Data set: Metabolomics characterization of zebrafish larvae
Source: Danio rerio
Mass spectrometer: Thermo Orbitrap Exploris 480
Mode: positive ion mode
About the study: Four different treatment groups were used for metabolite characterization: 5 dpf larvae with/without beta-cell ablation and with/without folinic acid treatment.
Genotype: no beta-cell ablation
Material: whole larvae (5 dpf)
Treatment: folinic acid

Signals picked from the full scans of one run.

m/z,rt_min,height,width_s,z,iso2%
81.045,1.35,1.2e6,15,-,-
81.045,1.41,1.2e6,7,-,-
124.087,1.76,1.3e6,3,-,-
119.060,1.78,4.9e6,5,1,-
216.044,1.78,3.5e6,5,1,4
233.070,1.78,3.2e6,5,1,4
136.087,1.78,1.5e6,4,1,-
663.144,1.78,1.4e6,4,1,15
365.037,1.84,1.2e6,6,1,7
367.053,1.87,2.4e6,6,1,8
511.345,1.88,8.8e5,7,1,4
430.380,1.89,1.3e6,8,1,6
436.252,1.90,4.7e6,5,1,3
453.278,1.90,1.0e6,5,1,-
410.236,1.91,3.4e6,5,1,4
414.267,1.91,1.5e6,5,1,-
81.045,1.93,1.2e6,4,-,-
356.189,1.94,1.7e6,6,1,-
346.205,1.94,8.3e5,6,1,6
334.205,1.95,1.4e6,6,1,4
320.189,1.96,1.3e6,6,1,5
332.189,1.96,1.1e6,6,1,5
385.274,1.97,2.0e6,8,1,4
884.544,1.98,3.5e6,8,1,18
332.153,1.99,1.5e6,6,1,4
534.346,2.02,2.9e6,8,1,6
384.184,2.04,8.3e6,6,1,4
252.029,2.08,1.3e7,7,1,4
172.072,2.08,1.3e6,6,1,-
436.379,2.09,1.1e6,5,1,5
328.137,2.10,1.7e6,6,1,-
624.447,2.18,1.2e6,5,1,9
430.380,2.18,1.2e6,6,1,7
386.164,2.18,9.4e5,5,1,-
359.164,2.18,8.6e5,6,1,-
295.227,2.19,1.3e6,5,1,-
81.045,2.20,1.3e6,17,-,-
367.284,2.20,1.2e6,5,1,-
330.264,2.23,8.8e5,7,1,-
246.152,2.23,8.5e5,7,1,-
421.317,2.24,1.3e6,8,1,-
550.341,2.27,6.2e7,7,1,7
393.286,2.27,3.2e7,7,1,3
376.259,2.27,2.7e7,7,1,3
417.336,2.27,1.7e7,7,1,5
470.384,2.27,1.2e7,6,1,5
399.326,2.27,3.5e6,7,1,4
768.538,2.27,1.9e6,6,1,13
506.192,2.27,1.3e6,8,1,5
435.347,2.27,1.0e6,7,1,-
311.186,2.27,9.9e5,5,1,-
267.196,2.28,1.2e6,7,1,-
325.201,2.28,8.8e5,9,1,-
285.123,2.31,7.1e6,5,1,2
311.179,2.31,1.4e6,3,1,-
776.656,2.31,1.3e6,11,-,-
166.086,2.31,1.3e6,5,-,-
584.605,2.31,1.0e6,11,-,-
277.180,2.31,9.2e5,5,-,-
387.193,2.33,5.1e6,5,1,4
171.138,2.33,9.6e5,6,1,-
302.233,2.33,8.7e5,7,1,-
356.280,2.34,9.5e5,7,1,-
404.220,2.34,9.4e5,5,1,-
97.836,2.34,8.5e5,6,-,-
880.512,2.35,2.3e7,7,1,-
208.097,2.35,1.5e7,6,1,1
228.196,2.35,1.2e7,7,1,1
249.206,2.35,8.7e6,6,1,1
162.055,2.35,6.1e6,6,1,-
296.258,2.35,5.9e6,7,1,2
225.123,2.35,3.9e6,6,1,8
266.233,2.35,2.7e6,6,1,16
180.065,2.35,1.5e6,6,1,-
854.496,2.35,1.3e6,7,1,-
444.332,2.35,1.1e6,7,1,-
400.306,2.35,8.4e5,7,-,-
214.180,2.37,3.0e6,6,1,-
298.274,2.37,1.8e6,8,1,-
297.082,2.37,9.9e5,9,1,12
488.358,2.38,1.3e6,7,1,-
223.064,2.38,8.9e5,10,-,-
480.157,2.38,8.3e5,8,1,28
532.385,2.39,1.4e6,7,1,7
463.131,2.39,8.4e5,8,1,27
883.530,2.41,3.1e6,9,1,-
200.165,2.41,1.9e6,6,1,-
280.264,2.41,1.4e6,10,1,-
576.411,2.41,1.4e6,7,1,-
654.332,2.41,1.3e6,9,1,7
620.437,2.41,1.1e6,7,1,-
186.149,2.46,2.0e6,5,1,-
352.321,2.47,3.8e6,8,1,-
94.065,2.47,3.6e6,2,1,-
834.528,2.47,2.9e6,7,1,-
171.149,2.47,2.6e6,7,1,-
153.048,2.48,2.5e8,5,1,5
808.512,2.48,7.0e6,7,1,16
367.011,2.48,2.4e6,12,1,56
136.021,2.48,2.1e6,5,1,-
154.048,2.48,1.5e6,5,1,64
169.043,2.48,1.5e6,7,-,-
185.020,2.48,1.4e6,5,-,-
154.045,2.48,1.1e6,5,1,-
898.544,2.48,1.0e6,5,1,-
384.296,2.48,9.2e5,5,1,-
216.196,2.51,2.0e6,5,1,-
153.041,2.52,8.8e5,7,-,-
172.133,2.53,3.5e6,6,1,-
806.570,2.53,2.8e6,5,1,28
81.045,2.53,1.7e6,24,1,-
364.187,2.53,1.3e6,5,1,-
874.544,2.54,3.3e6,6,1,-
623.504,2.54,2.8e6,7,1,-
303.010,2.54,2.7e6,5,1,8
320.037,2.54,1.5e6,5,1,10
223.054,2.54,1.1e6,5,1,-
788.616,2.55,2.3e6,6,1,16
597.488,2.55,1.3e6,7,1,-
786.601,2.55,9.9e5,5,1,-
309.227,2.56,1.4e6,5,1,-
269.086,2.56,1.3e6,7,-,-
760.585,2.57,7.0e6,7,1,17
758.570,2.58,1.1e6,6,1,-
282.279,2.61,1.2e7,9,1,2
734.570,2.61,5.6e6,6,1,12
448.111,2.61,4.4e6,5,1,8
563.551,2.61,1.6e6,9,1,9
554.176,2.61,1.3e6,10,1,32
251.185,2.61,1.2e6,6,1,-
354.337,2.61,1.0e6,10,1,-
876.558,2.61,1.0e6,11,1,-
371.101,2.61,9.8e5,10,1,20
563.171,2.64,1.6e6,5,1,7
255.997,2.64,8.3e5,18,-,-
81.045,2.65,1.9e6,5,-,-
172.072,2.66,1.4e8,6,1,1
228.196,2.67,7.1e6,6,1,-
625.519,2.67,3.9e6,12,-,-
181.026,2.67,3.2e6,5,1,-
198.053,2.67,2.0e6,5,1,-
885.549,2.67,1.9e6,12,-,-
173.069,2.67,1.3e6,6,-,-
226.180,2.69,5.9e6,5,1,-
244.191,2.69,5.6e6,5,1,1
327.098,2.69,9.9e5,5,1,-
626.523,2.71,1.6e6,12,-,-
886.552,2.71,1.0e6,12,-,-
364.342,2.71,8.9e5,9,1,-
331.205,2.72,2.3e7,7,1,4
836.544,2.74,1.1e7,14,1,17
214.180,2.75,1.3e6,5,1,-
862.521,2.78,2.4e6,5,1,19
212.164,2.78,1.3e6,4,1,-
750.471,2.78,1.2e6,5,1,-
144.982,2.78,1.1e6,16,1,52
230.175,2.78,8.9e5,3,-,-
651.535,2.79,8.8e5,13,1,-
287.070,2.80,9.2e6,4,1,4
304.096,2.80,3.9e6,4,1,4
188.067,2.80,2.5e6,5,1,-
162.055,2.80,2.2e6,4,1,-
428.312,2.80,1.3e6,4,1,-
579.166,2.81,2.5e6,3,1,-
380.182,2.81,1.7e6,3,1,-
876.537,2.81,9.2e5,6,1,-
416.228,2.82,8.1e6,4,1,4
317.189,2.82,5.4e6,5,1,4
240.106,2.82,2.5e6,5,1,4
272.259,2.82,1.3e6,4,1,-
813.685,2.82,1.1e6,4,1,-
815.700,2.82,1.1e6,4,1,14
284.122,2.83,6.2e7,4,1,5
462.169,2.83,1.7e7,4,1,3
461.162,2.83,1.6e7,4,-,-
460.154,2.83,2.3e6,3,-,-
287.197,2.83,2.2e6,3,1,-
787.669,2.83,1.5e6,3,1,17
314.132,2.83,1.3e6,4,1,18
300.116,2.83,1.1e6,4,1,-
299.103,2.83,1.0e6,3,-,-
257.092,2.83,9.8e5,3,1,-
280.075,2.84,6.8e6,4,1,4
705.590,2.84,1.2e6,3,1,-
596.335,2.84,1.2e6,3,1,-
650.439,2.84,1.2e6,5,1,8
378.358,2.84,1.1e6,16,1,-
414.297,2.84,1.0e6,3,-,-
361.331,2.84,9.1e5,14,1,-
703.575,2.86,3.3e6,4,1,-
257.074,2.86,1.4e6,3,1,-
114.091,2.86,1.1e6,4,-,-
472.342,2.87,1.1e7,4,1,-
270.106,2.87,5.9e6,5,1,5
426.358,2.87,4.4e6,4,1,-
554.288,2.87,4.3e6,3,1,10
180.081,2.87,3.3e6,5,1,4
487.353,2.87,1.3e6,3,1,-
450.358,2.87,1.3e6,4,1,-
433.167,2.87,1.2e6,3,-,-
190.097,2.87,9.7e5,4,-,-
474.358,2.87,9.3e5,4,1,-
400.342,2.88,6.1e6,5,1,-
424.342,2.88,4.1e6,4,1,-
446.327,2.88,3.3e6,4,1,-
303.174,2.88,2.3e6,5,1,6
398.327,2.88,1.5e6,3,1,-
441.369,2.88,8.6e5,4,1,-
415.353,2.88,8.3e5,3,1,-
568.340,2.89,1.5e8,4,1,8
542.324,2.89,2.7e7,4,1,-
520.340,2.89,1.8e7,4,1,-
496.340,2.89,1.4e7,4,1,6
526.293,2.89,8.9e6,4,1,6
522.356,2.89,7.3e6,4,1,5
345.087,2.89,3.9e6,5,1,3
494.324,2.89,3.6e6,4,1,-
544.340,2.89,3.1e6,4,1,-
518.324,2.89,1.7e6,4,1,-
468.309,2.89,1.7e6,4,1,-
500.277,2.89,1.7e6,4,1,-
619.288,2.89,1.6e6,4,1,-
498.283,2.89,1.5e6,3,1,-
447.146,2.89,1.4e6,5,-,-
601.278,2.89,1.4e6,4,1,-
448.153,2.89,1.3e6,4,1,-
526.315,2.89,1.3e6,3,1,-
333.086,2.89,1.3e6,5,1,-
359.258,2.89,1.2e6,4,1,-
386.255,2.89,1.2e6,4,1,-
570.285,2.89,1.1e6,5,1,-
343.296,2.89,1.0e6,4,1,-
636.315,2.89,9.8e5,3,1,-
184.073,2.89,9.2e5,4,-,-
360.032,2.89,9.2e5,5,-,-
482.324,2.89,8.5e5,4,1,-
220.083,2.90,2.2e6,9,1,-
463.128,2.90,1.6e6,5,1,-
332.331,2.90,8.9e5,3,1,-
289.158,2.91,2.3e6,6,1,-
328.139,2.92,4.4e6,5,1,-
166.086,2.92,3.4e6,5,1,-
180.066,2.93,2.6e6,11,1,-
627.535,2.93,9.9e5,24,1,-
280.104,2.95,1.2e6,18,-,-
345.221,2.95,1.1e6,5,1,-
432.280,3.01,8.9e5,26,1,-
275.143,3.04,2.3e6,25,-,-
295.093,3.06,5.3e6,21,1,2
279.170,3.07,1.0e6,7,1,-
388.254,3.11,1.1e6,42,1,4
298.097,3.11,9.6e5,40,-,-
124.087,3.15,1.6e6,3,-,-
375.347,3.20,2.6e6,15,1,4
392.374,3.20,2.5e6,16,1,-
300.202,3.20,1.4e6,33,1,-
344.228,3.20,1.3e6,38,-,-
239.149,3.24,2.8e6,30,1,-
256.176,3.24,1.4e6,31,1,-
196.126,3.33,1.0e6,26,1,-
428.374,3.34,2.9e6,14,1,5
281.114,3.34,1.0e6,34,-,-
195.123,3.37,1.0e7,26,-,-
217.105,3.37,8.8e5,26,1,-
212.149,3.41,1.3e6,26,-,-
790.560,3.48,1.0e6,28,1,-
151.096,3.49,3.0e6,20,1,-
450.416,3.49,1.7e6,18,1,-
433.389,3.49,8.5e5,18,-,-
227.175,3.50,2.8e6,31,-,-
168.123,3.50,1.4e6,20,1,-
568.340,3.56,1.7e7,18,1,-
570.354,3.56,2.3e6,18,-,-
456.405,3.56,9.0e5,13,-,-
548.371,3.65,8.3e5,12,1,-
520.340,3.66,6.3e6,18,1,-
338.342,3.66,5.1e6,8,1,3
826.538,3.66,4.2e6,17,1,-
542.324,3.66,2.0e6,19,1,-
526.293,3.66,1.6e6,20,1,-
522.356,3.70,2.8e7,16,1,-
550.387,3.70,7.2e6,9,1,-
438.298,3.70,2.3e6,11,1,4
524.371,3.74,3.4e7,9,1,6
510.356,3.74,4.9e6,11,1,5
538.387,3.75,1.2e6,11,1,6
81.045,3.77,1.8e6,12,-,-
496.358,3.77,1.2e6,9,-,-
498.346,3.79,4.6e6,11,-,-
578.418,3.79,1.7e6,17,1,-
496.340,3.82,9.1e7,13,1,-
508.340,3.85,2.0e6,10,1,-
552.403,3.85,1.9e6,11,-,-
494.325,3.85,1.6e6,18,1,-
220.083,3.85,1.6e6,35,-,-
717.061,3.86,9.4e5,15,1,43
713.067,3.88,2.1e6,15,1,78
711.070,3.88,1.7e6,15,1,-
709.073,3.88,9.3e5,15,1,-
802.538,3.88,9.3e5,32,1,-
480.309,3.89,2.2e6,9,1,-
852.554,3.93,2.5e7,22,1,-
482.324,3.93,2.1e7,7,1,5
295.093,3.93,3.8e6,9,1,-
810.507,3.93,3.4e6,22,1,-
254.102,3.93,2.9e6,7,1,-
482.357,3.93,2.7e6,7,1,-
468.309,3.93,1.7e6,9,1,5
606.450,3.93,1.3e6,7,1,7
224.092,3.93,1.0e6,9,1,-
94.729,3.93,9.4e5,22,-,-
340.260,3.97,2.4e6,36,1,2
454.293,3.98,6.2e6,8,1,4
222.099,3.99,2.5e7,30,1,-
342.118,4.00,4.4e6,35,1,3
294.083,4.00,1.8e6,32,-,-
275.142,4.00,1.0e6,17,1,5
124.087,4.01,3.9e6,3,-,-
85.076,4.01,2.2e6,4,-,-
854.566,4.02,4.6e6,64,-,-
81.045,4.03,1.8e6,14,-,-
280.104,4.09,1.4e6,26,-,-
195.100,4.14,2.0e6,24,-,-
828.554,4.15,3.0e6,27,1,-
453.344,4.15,2.5e6,38,1,-
81.045,4.24,1.8e6,11,-,-
111.055,4.27,1.0e6,22,-,-
878.569,4.37,2.9e7,31,1,20
836.522,4.37,9.4e6,33,1,-
97.620,4.37,1.1e6,30,-,-
218.067,4.42,1.6e6,26,-,-
81.045,4.42,1.3e6,4,-,-
124.087,4.45,5.4e6,3,-,-
85.076,4.45,1.5e6,5,-,-
236.078,4.46,7.2e7,26,1,1
296.099,4.46,4.9e7,28,1,1
278.088,4.46,2.6e7,28,1,1
295.093,4.46,5.8e6,21,-,-
318.081,4.46,2.8e6,33,-,-
591.191,4.46,1.6e6,22,1,-
208.083,4.46,1.3e6,27,1,-
237.075,4.46,1.0e6,22,-,-
762.544,4.46,8.4e5,30,-,-
194.067,4.48,2.0e6,27,-,-
313.126,4.51,9.3e5,28,1,-
111.055,4.54,1.3e6,16,-,-
192.159,4.55,2.6e6,12,1,-
778.538,4.60,4.1e6,40,-,-
855.572,4.61,2.5e6,48,-,-
713.560,4.61,9.4e5,24,1,12
804.554,4.65,1.6e7,35,1,-
881.586,4.65,2.4e6,51,-,-
779.541,4.65,2.0e6,40,-,-
838.533,4.65,1.8e6,58,-,-
81.045,4.66,1.8e6,16,-,-
154.053,4.81,1.1e6,20,-,-
754.538,4.84,1.6e6,39,-,-
776.559,4.84,1.3e6,36,1,-
722.589,4.84,1.1e6,25,-,-
766.537,4.84,1.1e6,33,-,-
81.045,4.85,1.7e6,5,-,-
111.055,4.87,1.5e6,24,-,-
81.045,4.88,1.3e6,3,-,-
81.045,4.96,1.7e6,6,-,-
282.120,4.97,6.3e6,29,1,-
721.586,4.97,2.5e6,26,-,-
245.186,5.04,2.1e6,19,1,-
81.045,5.05,1.9e6,10,-,-
111.055,5.05,1.5e6,16,-,-
830.569,5.07,2.0e7,39,1,-
788.522,5.07,1.9e6,34,-,-
429.217,5.07,1.3e6,16,1,-
85.076,5.12,3.1e6,3,-,-
124.087,5.12,2.9e6,3,-,-
146.064,5.15,1.7e6,11,-,-
146.051,5.17,1.2e7,5,-,-
789.526,5.18,9.8e5,35,-,-
146.051,5.21,1.4e7,3,-,-
81.045,5.21,1.3e6,3,-,-
137.046,5.23,2.4e7,20,-,-
146.051,5.27,1.5e7,10,-,-
145.047,5.27,1.7e6,19,-,-
138.049,5.29,1.3e6,20,-,-
318.081,5.34,1.1e6,17,1,-
192.159,5.34,1.0e6,9,1,-
236.078,5.35,3.6e7,26,1,-
296.099,5.35,5.3e6,20,1,1
792.553,5.35,3.1e6,40,1,-
194.067,5.35,2.3e6,20,1,-
820.585,5.35,2.0e6,40,1,-
86.729,5.35,1.3e6,14,-,-
111.055,5.37,1.2e6,7,-,-
81.045,5.40,1.8e6,22,-,-
111.055,5.47,1.1e6,20,-,-
238.093,5.48,1.5e8,25,-,-
780.554,5.48,5.0e7,37,1,-
703.575,5.48,1.3e7,33,1,-
239.090,5.48,2.1e6,25,-,-
475.180,5.48,2.0e6,20,1,-
86.729,5.48,1.9e6,12,-,-
